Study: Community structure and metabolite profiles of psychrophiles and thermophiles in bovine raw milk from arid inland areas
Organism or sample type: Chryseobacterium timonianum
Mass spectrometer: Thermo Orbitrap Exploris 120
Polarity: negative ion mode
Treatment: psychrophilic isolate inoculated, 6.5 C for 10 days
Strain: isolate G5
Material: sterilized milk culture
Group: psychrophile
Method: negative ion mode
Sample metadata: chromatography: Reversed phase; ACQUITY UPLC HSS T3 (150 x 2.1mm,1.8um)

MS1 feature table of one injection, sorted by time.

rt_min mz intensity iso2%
0.75 185.0569 2.4e4 -
0.75 196.8547 2.4e4 -
0.75 115.0210 2.4e4 -
0.75 187.0726 2.2e4 -
0.75 156.0781 2.1e4 -
0.75 130.0148 2.1e4 -
0.75 156.8953 1.8e4 -
0.75 172.9472 1.6e4 -
0.75 182.9302 1.6e5 -
0.75 171.9471 1.3e5 -
0.75 353.1455 1.1e5 -
0.75 184.9274 6.5e4 -
0.75 193.8546 6.4e4 -
0.75 206.7921 5.8e4 -
0.75 159.0300 5.7e4 -
0.75 116.0355 5.2e4 -
0.75 412.9232 4.2e4 -
0.75 150.8898 3.6e4 -
0.75 299.9119 3.4e4 -
0.75 207.7900 3.1e4 -
0.75 183.0300 2.9e4 -
0.75 612.1600 2.7e4 -
0.75 172.9929 2.7e4 -
0.75 193.0355 2.6e4 -
0.75 126.0562 2.4e4 -
0.75 693.1863 2.4e4 -
0.75 204.0879 2.2e4 -
0.75 368.9183 1.9e4 -
0.75 314.9354 1.2e4 -
0.76 189.8616 1.6e5 -
0.76 191.8584 1.3e5 -
0.76 252.8844 7.0e4 -
0.76 394.9127 6.7e4 -
0.76 343.8859 5.9e4 77
0.76 209.7875 5.0e4 -
0.76 171.8889 4.7e4 -
0.76 103.0403 4.6e4 -
0.76 119.9471 3.8e4 -
0.76 173.8858 3.6e4 -
0.76 773.2143 2.6e4 -
0.76 110.9758 8.3e4 -
0.76 396.9129 7.7e4 -
0.76 146.9661 6.8e4 -
0.76 393.9138 5.2e4 -
0.76 339.9274 2.6e4 -
0.76 783.7435 1.2e4 -
0.77 701.1924 1.8e5 32
0.77 863.2448 9.9e4 40
0.77 243.8995 6.6e4 -
0.77 235.9538 6.5e4 -
0.77 216.8808 5.2e4 -
0.77 395.9141 4.2e4 -
0.77 218.8767 3.5e4 -
0.77 583.0892 2.8e4 -
0.77 225.9269 2.7e4 -
0.77 347.0108 2.5e4 -
0.77 216.8539 2.3e4 -
0.77 241.0469 1.8e4 -
0.77 317.9368 1.2e4 -
0.77 421.0353 1.8e5 108
0.77 257.8194 1.6e5 -
0.77 566.1580 1.4e5 -
0.77 437.0971 1.0e5 -
0.77 161.9138 5.2e4 -
0.77 513.1136 4.5e4 -
0.77 728.2114 3.8e4 -
0.77 227.9608 3.3e4 -
0.77 393.0808 3.2e4 -
0.77 491.1375 3.1e4 -
0.77 597.0981 2.6e4 -
0.77 192.8561 2.6e4 -
0.77 599.0947 2.2e4 -
0.77 601.1351 2.2e4 -
0.77 178.8442 2.0e4 -
0.77 219.8456 1.8e4 -
0.77 395.0769 1.4e4 -
0.78 255.8224 1.6e5 -
0.78 483.1028 1.4e5 -
0.78 455.0719 1.4e5 -
0.78 435.0444 1.1e5 64
0.78 259.8164 6.1e4 -
0.78 462.0642 3.2e4 -
0.78 464.0609 1.7e4 -
0.78 239.0775 1.4e4 -
0.78 362.9192 1.3e4 -
0.78 474.8907 1.3e4 -
0.78 439.0758 3.8e4 -
0.78 339.7962 3.2e4 -
0.78 297.8229 3.1e4 -
0.78 779.1590 2.7e4 -
0.78 154.9657 1.6e4 -
0.78 783.2429 1.5e4 -
0.78 315.8336 1.5e4 -
0.79 881.2552 1.4e5 42
0.79 873.2734 6.3e4 -
0.79 464.1178 5.3e4 -
0.79 481.0595 4.7e4 -
0.79 338.7954 4.3e4 -
0.79 665.2152 3.3e4 -
0.79 299.8198 2.9e4 -
0.79 615.1457 2.7e4 -
0.79 335.7970 2.4e4 -
0.79 336.7958 2.4e4 -
0.79 783.1510 1.9e4 -
0.79 368.0771 1.9e4 -
0.79 507.0439 1.8e4 -
0.79 727.1886 1.5e4 -
0.79 477.0110 1.6e5 36
0.79 711.2209 1.2e5 -
0.79 746.2231 6.7e4 -
0.79 340.7961 5.8e4 -
0.79 781.2015 4.8e4 -
0.79 777.1606 3.6e4 -
0.79 334.7979 3.5e4 -
0.79 342.7979 3.4e4 -
0.79 795.2083 2.7e4 -
0.79 461.1511 2.5e4 -
0.79 439.0392 2.4e4 -
0.79 403.1094 1.8e4 -
0.79 407.0962 1.7e4 -
0.80 503.1619 1.1e5 -
0.80 272.9710 1.1e5 -
0.80 479.1080 6.6e4 -
0.80 136.9915 3.7e4 -
0.80 149.0459 2.1e4 -
0.80 449.0973 2.0e4 -
0.80 164.0718 1.8e4 -
0.80 789.1886 1.6e4 -
0.80 806.2350 1.6e4 -
0.80 305.0646 1.6e4 -
0.80 622.1003 1.5e4 -
0.80 184.0616 1.4e4 -
0.80 225.0617 1.6e5 -
0.80 101.0246 1.4e5 -
0.80 466.1243 8.3e4 -
0.80 845.2785 6.3e4 -
0.80 474.1467 5.9e4 -
0.80 337.7966 4.5e4 -
0.80 903.2707 3.9e4 -
0.80 329.0841 2.9e4 -
0.80 253.0930 2.1e4 -
0.80 891.2827 1.9e4 -
0.80 598.2110 1.8e4 -
0.80 156.0668 1.7e4 -
0.80 294.8857 1.5e4 -
0.81 242.0519 1.3e5 -
0.81 439.0861 9.7e4 -
0.81 143.9157 5.9e4 -
0.81 119.0351 5.3e4 -
0.81 143.0351 4.9e4 -
0.81 266.0884 4.5e4 -
0.81 745.2268 3.9e4 -
0.81 374.0941 3.5e4 -
0.81 312.0942 3.4e4 -
0.81 356.0191 3.0e4 -
0.81 304.0621 2.8e4 -
0.81 488.1622 2.6e4 -
0.81 379.0701 2.4e4 -
0.81 501.1461 2.2e4 -
0.81 191.0506 2.1e4 -
0.81 428.1413 1.8e4 -
0.81 232.0829 1.3e4 -
0.81 302.0650 9.5e4 -
0.81 113.0246 7.4e4 -
0.81 158.9593 6.8e4 -
0.81 217.0484 5.8e4 -
0.81 471.0671 4.6e4 -
0.81 621.0982 4.3e4 -
0.81 385.0989 3.7e4 -
0.81 487.1671 3.2e4 -
0.81 367.1053 2.4e4 -
0.81 470.1515 2.3e4 -
0.81 504.1647 2.1e4 -
0.81 827.2671 2.1e4 -
0.81 299.0986 2.0e4 -
0.81 446.1520 1.9e4 -
0.81 489.0394 1.9e4 -
0.81 247.0404 1.7e4 -
0.81 311.0985 1.7e4 -
0.81 446.0765 1.5e4 -
0.81 219.0455 1.5e4 -
0.82 517.0725 8.7e4 -
0.82 347.0752 8.6e4 40
0.82 885.2733 7.9e4 -
0.82 457.0498 7.7e4 -
0.82 533.1729 7.6e4 -
0.82 130.0875 7.3e4 -
0.82 493.1235 6.5e4 -
0.82 181.0718 4.9e4 -
0.82 175.0497 3.8e4 -
0.82 357.1036 3.3e4 -
0.82 300.9659 3.0e4 -
0.82 339.0933 2.5e4 -
0.82 732.2107 2.5e4 -
0.82 209.0668 2.3e4 -
0.82 486.9993 2.3e4 -
0.82 290.9816 1.7e4 -
0.82 274.0935 1.7e4 -
0.82 383.1203 1.5e4 -
0.82 174.0413 1.4e4 -
0.82 543.1577 1.7e5 -
0.82 117.9288 1.0e5 -
0.82 112.9857 7.9e4 -
0.82 273.8914 6.6e4 -
0.82 255.0623 5.7e4 -
0.82 245.0434 4.7e4 -
0.82 261.9785 4.5e4 -
0.82 124.0406 4.5e4 -
0.82 114.9342 3.7e4 -
0.82 751.2107 3.5e4 -
0.82 797.2181 3.4e4 -
0.82 361.0914 3.2e4 -
0.82 447.0707 2.8e4 -
0.82 306.9686 2.5e4 -
0.82 180.0596 2.2e4 -
0.82 529.1578 2.1e4 -
0.82 289.0696 2.1e4 -
0.82 535.0281 1.9e4 -
0.82 176.8950 1.8e4 -
0.82 205.0354 1.7e4 -
0.82 139.0038 1.3e4 -
0.83 129.0559 1.7e5 -
0.83 353.1090 1.6e5 -
0.83 192.9115 1.5e5 -
0.83 256.0595 1.0e5 -
0.83 445.0732 9.9e4 -
0.83 529.1787 3.5e4 -
0.83 409.0967 3.4e4 -
0.83 611.1448 3.2e4 -
0.83 171.0664 3.2e4 -
0.83 787.1911 2.9e4 -
0.83 111.0453 2.8e4 -
0.83 617.1554 2.6e4 -
0.83 485.1518 2.2e4 -
0.83 282.2522 2.0e4 -
0.83 283.0300 1.9e4 -
0.83 256.2365 1.4e4 -
0.83 248.9707 1.3e4 -
0.83 115.0038 1.2e4 -
0.83 173.9626 8.5e4 -
0.83 347.0109 8.5e4 -
0.83 394.1358 4.4e4 -
0.83 258.0565 3.9e4 -
0.83 513.0608 3.5e4 -
0.83 375.0702 3.4e4 -
0.83 118.9270 2.5e4 -
0.83 147.0664 2.2e4 -
0.83 146.9614 2.1e4 -
0.83 286.9121 2.1e4 -
0.83 415.1098 1.8e4 -
0.83 371.1196 1.6e4 -
0.83 197.0222 1.4e4 -
0.83 270.8889 1.4e4 -
0.83 401.1303 1.3e4 -
0.83 165.0408 1.2e4 -
0.84 190.9655 1.4e5 -
0.84 523.0900 1.2e5 -
0.84 131.0351 4.2e4 -
0.84 477.0843 3.9e4 -
0.84 283.0785 3.3e4 -
0.84 350.8606 2.3e4 -
0.84 591.0776 2.3e4 -
0.84 132.9236 1.8e4 -
0.84 241.0332 1.6e4 -
0.84 172.9582 1.2e5 -
0.84 122.0249 6.1e4 -
0.84 273.8832 5.9e4 -
0.84 218.9634 2.8e4 -
0.84 232.9248 2.1e4 -
0.84 154.9476 1.9e4 -
0.84 629.0550 1.3e4 -
0.85 126.9531 2.1e4 -
0.85 102.9570 1.8e4 -
0.85 697.0426 1.8e4 -
0.85 226.0393 8.7e4 -
0.85 484.8834 1.2e4 -
0.86 171.9813 6.4e4 -
0.86 397.1719 2.6e4 -
0.86 170.9850 1.7e4 -
0.86 150.0199 1.2e4 -
0.87 220.0722 7.2e4 -
0.87 441.1982 1.8e4 -
0.87 532.9047 1.8e4 -
0.87 247.1072 1.0e5 -
0.87 137.0358 8.4e4 -
0.87 154.9911 6.1e4 -
0.87 128.9916 3.5e4 -
0.87 186.1136 3.3e4 -
0.87 219.0757 3.2e4 -
0.87 466.0286 3.1e4 -
0.87 270.0570 2.9e4 -
0.87 192.0409 2.5e4 -
0.87 131.0715 2.0e4 -
0.87 219.0515 1.9e4 -
0.87 300.1821 1.8e4 -
0.87 275.0781 1.8e4 -
0.87 208.9418 1.3e4 -
0.87 180.0669 1.2e4 -
0.87 167.0352 1.2e4 -
0.88 115.0402 1.6e5 -
0.88 292.0390 5.0e4 -
0.88 130.9987 2.9e4 -
0.88 210.9774 2.9e4 -
0.88 324.9146 2.4e4 -
0.88 123.0089 1.5e4 -
0.88 848.7858 1.4e4 -
0.88 163.0403 1.3e4 -
0.88 100.9338 8.4e4 -
0.88 384.9357 6.3e4 -
0.88 495.8903 2.1e4 -
0.88 153.9947 1.5e4 -
0.88 172.0982 1.4e4 -
0.89 568.8700 4.8e4 -
0.89 452.9233 4.4e4 -
0.89 138.0562 2.4e4 -
0.89 674.8344 2.1e4 -
0.89 606.8472 2.1e4 -
0.89 653.8300 2.0e4 -
0.89 166.0512 1.6e4 -
0.89 126.9961 1.5e4 -
0.89 154.9988 1.4e4 -
0.89 563.8788 1.4e4 -
0.89 706.8132 1.4e4 -
0.89 192.9781 1.2e4 -
0.89 538.8595 1.2e4 -
0.89 422.9126 1.3e5 -
0.89 180.9732 1.0e5 -
0.89 356.9407 9.3e4 -
0.89 664.8532 3.6e4 -
0.89 636.8573 3.1e4 -
0.89 732.8403 2.7e4 -
0.89 144.9236 2.3e4 -
0.89 552.8553 2.2e4 -
0.89 533.8681 2.1e4 -
0.89 600.8484 2.0e4 -
0.89 615.8542 1.9e4 -
0.89 649.8482 1.8e4 -
0.89 639.8320 1.7e4 -
0.89 518.8632 1.6e4 -
0.89 283.0385 1.4e4 -
0.89 840.8190 1.2e4 -
0.90 248.9608 1.3e5 -
0.90 288.9533 9.9e4 -
0.90 394.9177 9.7e4 -
0.90 100.9338 8.5e4 -
0.90 598.8807 4.4e4 -
0.90 547.8661 3.0e4 -
0.90 672.8182 2.6e4 -
0.90 130.9444 2.0e4 -
0.90 810.8102 1.8e4 -
0.90 838.8053 1.8e4 -
0.90 577.8771 1.6e4 -
0.90 868.8147 1.4e4 -
0.90 914.7575 1.3e4 -
0.90 904.7415 1.2e4 -
0.90 465.8804 1.2e4 -
0.91 354.9250 1.4e5 -
0.91 316.9483 1.1e5 -
0.91 558.8880 8.3e4 -
0.91 528.8773 8.3e4 -
0.91 596.8653 6.9e4 -
0.91 566.8545 4.5e4 -
0.91 492.9167 3.6e4 -
0.91 626.8759 3.5e4 -
0.91 702.8302 3.4e4 -
0.91 500.8822 3.2e4 -
0.91 152.9783 2.9e4 -
0.91 808.7946 2.2e4 -
0.91 514.8787 2.1e4 -
0.91 432.8945 2.0e4 -
0.91 164.0355 1.8e4 -
0.91 582.8672 1.5e4 -
0.91 712.8116 1.4e4 -
0.91 543.8828 1.3e4 -
0.91 462.9054 9.6e4 -
0.91 460.8896 6.5e4 -
0.91 218.9501 6.2e4 -
0.91 220.9658 4.8e4 -
0.91 241.0833 3.2e4 -
0.91 128.9598 2.9e4 -
0.91 258.9427 2.8e4 -
0.91 520.9110 2.7e4 -
0.91 548.8750 2.6e4 -
0.91 780.8003 1.8e4 -
0.91 778.7820 1.7e4 -
0.91 694.8637 1.7e4 -
0.91 620.8441 1.7e4 -
0.91 846.7696 1.5e4 -
0.91 509.8886 1.4e4 -
0.91 101.9340 1.3e4 -
0.91 616.8605 1.2e4 -
0.91 683.8415 1.2e4 -
0.91 537.8514 1.2e4 -
0.91 669.8435 1.2e4 -
0.91 575.8486 1.2e4 -
0.92 490.9003 1.4e5 -
0.92 530.8931 7.3e4 -
0.92 424.9287 7.3e4 -
0.92 634.8421 4.3e4 -
0.92 740.8066 2.8e4 -
